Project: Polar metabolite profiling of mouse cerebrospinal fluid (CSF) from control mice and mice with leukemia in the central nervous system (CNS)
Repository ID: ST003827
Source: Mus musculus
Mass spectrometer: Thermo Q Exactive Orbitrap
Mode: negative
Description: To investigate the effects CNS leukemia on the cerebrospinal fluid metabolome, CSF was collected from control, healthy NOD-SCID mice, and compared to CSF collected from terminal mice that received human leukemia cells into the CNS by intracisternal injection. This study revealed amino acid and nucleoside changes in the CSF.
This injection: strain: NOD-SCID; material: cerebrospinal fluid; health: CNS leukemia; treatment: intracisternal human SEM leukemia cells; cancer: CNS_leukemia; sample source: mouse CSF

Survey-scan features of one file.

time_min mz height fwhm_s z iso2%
3.78 289.954 3.7e6 33 - -
3.78 127.004 2.7e6 19 - -
3.78 339.962 2.5e6 19 1 -
3.78 267.032 2.0e6 7 - -
3.78 619.959 1.6e6 30 - -
3.78 168.966 9.9e5 9 - -
3.78 266.036 6.7e5 6 - -
3.78 427.176 5.3e5 11 - -
3.78 295.964 5.2e5 19 - -
3.81 212.965 3.5e6 19 2 -
3.81 155.967 3.0e6 57 - -
3.81 83.014 1.9e6 13 - -
3.81 394.762 1.2e6 9 - -
3.81 229.036 1.1e6 11 - -
3.81 394.749 9.3e5 6 - -
3.81 232.986 7.2e5 8 - -
3.81 335.947 5.8e5 13 - -
3.83 293.968 3.2e6 30 - -
3.83 87.009 2.3e6 13 - -
3.83 261.959 1.7e6 24 - -
3.83 306.967 1.2e6 8 - -
3.86 151.981 3.6e6 13 - -
3.86 291.957 3.3e6 29 - -
3.86 394.756 3.2e6 19 - -
3.86 430.928 2.8e6 26 - -
3.86 230.947 2.8e6 43 - -
3.86 123.009 2.8e6 30 - -
3.86 112.012 2.0e6 11 - -
3.86 153.989 1.9e6 10 - -
3.86 138.002 1.7e6 16 - -
3.86 825.913 1.5e6 19 - -
3.86 156.966 1.5e6 21 - -
3.86 322.989 1.2e6 5 - -
3.86 115.004 1.2e6 14 - -
3.86 302.967 7.1e5 11 - -
3.89 188.963 3.3e6 19 - -
3.89 584.937 2.8e6 16 - -
3.89 384.944 1.7e6 39 - -
3.89 112.987 1.6e6 11 - -
3.89 114.968 1.5e6 25 - -
3.89 183.078 1.2e6 46 - -
3.89 290.957 1.1e6 8 - -
3.91 618.957 5.3e6 25 - -
3.91 226.009 1.2e6 6 - -
3.91 262.983 1.2e6 8 - -
3.94 823.916 5.3e6 57 - -
3.94 142.963 3.2e6 55 - -
3.94 185.961 1.5e6 29 - -
3.94 94.996 1.3e6 11 - -
3.94 87.995 1.1e6 8 - -
3.94 366.971 1.1e6 8 - -
3.94 88.106 1.0e6 8 - -
3.94 394.901 9.4e5 6 - -
3.97 156.959 4.7e6 46 - -
3.97 383.952 1.7e6 23 - -
3.97 275.013 7.0e5 9 - -
3.98 586.933 1.3e6 17 - -
3.99 232.986 1.8e6 7 - -
3.99 348.012 1.3e6 3 - -
4.02 98.743 4.8e6 17 - -
4.02 258.091 2.9e6 9 - -
4.02 395.016 2.2e6 11 - -
4.02 257.959 2.0e6 3 - -
4.02 195.004 1.6e6 8 - -
4.02 178.986 1.0e6 6 - -
4.04 824.911 4.3e6 47 - -
4.04 395.176 4.2e6 17 - -
4.04 154.996 3.6e6 9 - -
4.04 181.992 3.4e6 30 - -
4.04 201.002 2.9e6 8 - -
4.04 136.004 2.8e6 30 - -
4.04 256.974 2.6e6 6 - -
4.04 145.014 2.4e6 48 - -
4.04 205.974 2.2e6 10 - -
4.04 795.939 1.6e6 6 - -
4.04 243.985 1.5e6 6 - -
4.04 178.988 1.2e6 11 - -
4.04 305.978 1.0e6 8 - -
4.04 241.975 9.4e5 5 - -
4.07 261.973 3.3e6 9 - -
4.07 306.967 3.1e6 9 - -
4.07 812.923 3.0e6 29 - -
4.07 147.020 1.9e6 6 - -
4.07 105.022 1.6e6 24 - -
4.07 189.992 1.2e6 6 - -
4.07 243.990 1.0e6 7 - -
4.07 620.953 1.0e6 19 - -
4.10 394.751 3.1e6 17 - -
4.10 257.869 2.6e6 9 - -
4.10 212.017 1.7e6 6 - -
4.12 185.961 2.3e6 9 - -
4.12 138.968 2.0e6 30 - -
4.12 156.001 1.6e6 9 - -
4.15 154.996 3.9e6 13 - -
4.15 258.094 3.5e6 13 - -
4.15 226.009 1.7e6 13 - -
4.15 134.007 1.7e6 16 - -
4.15 91.700 1.2e6 11 - -
4.18 399.960 1.9e6 5 - -
4.20 168.984 5.6e6 68 - -
